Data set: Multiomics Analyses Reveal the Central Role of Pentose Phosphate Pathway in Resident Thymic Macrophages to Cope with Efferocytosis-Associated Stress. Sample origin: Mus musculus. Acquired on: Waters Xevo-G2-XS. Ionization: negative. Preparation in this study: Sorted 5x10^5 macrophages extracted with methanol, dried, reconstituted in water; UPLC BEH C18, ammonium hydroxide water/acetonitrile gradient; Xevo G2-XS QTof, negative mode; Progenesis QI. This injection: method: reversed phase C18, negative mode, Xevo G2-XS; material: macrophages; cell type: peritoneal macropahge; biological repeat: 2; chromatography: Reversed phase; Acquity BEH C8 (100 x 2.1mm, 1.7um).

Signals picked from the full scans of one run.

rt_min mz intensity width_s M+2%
0.32 254.920 1.3e3 24 -
0.34 162.960 1.3e3 15 -
0.39 272.883 1.5e3 33 -
0.39 180.839 1.2e3 24 -
0.67 191.020 4.7e4 5 -
0.72 96.962 9.3e4 3 -
0.87 612.797 1.9e5 6 -
0.87 824.726 1.4e5 5 -
0.87 546.825 1.1e5 6 -
0.87 930.689 1.1e5 5 -
0.88 400.867 5.0e5 6 -
0.88 334.896 2.6e5 7 -
0.88 162.961 2.2e5 7 -
0.88 228.932 1.7e5 7 -
0.88 440.861 1.6e5 6 -
0.88 268.925 1.6e5 7 -
0.88 506.833 8.0e4 5 -
0.88 480.853 5.0e4 5 -
0.95 341.108 4.1e4 3 -
0.95 377.085 3.3e4 4 -
0.97 154.062 3.1e3 11 -
1.12 232.937 1.7e3 5 -
1.21 194.952 1.7e3 36 -
1.36 186.113 2.9e3 5 -
1.36 176.843 2.4e3 57 -
1.36 95.980 1.6e3 45 -
1.40 154.959 5.9e3 138 -
1.45 232.934 2.2e3 45 -
1.53 194.906 1.7e4 47 -
1.53 172.960 9.5e3 47 -
1.53 195.905 2.7e3 44 -
1.53 250.947 2.1e3 55 -
1.55 177.903 2.2e3 45 -
1.56 196.904 1.3e3 11 -
1.61 272.882 1.4e3 7 -
1.67 96.977 1.3e3 38 -
1.71 254.918 1.5e3 19 -
1.85 130.089 1.8e4 4 -
2.26 171.102 6.5e3 4 -
2.41 177.056 2.2e4 3 -
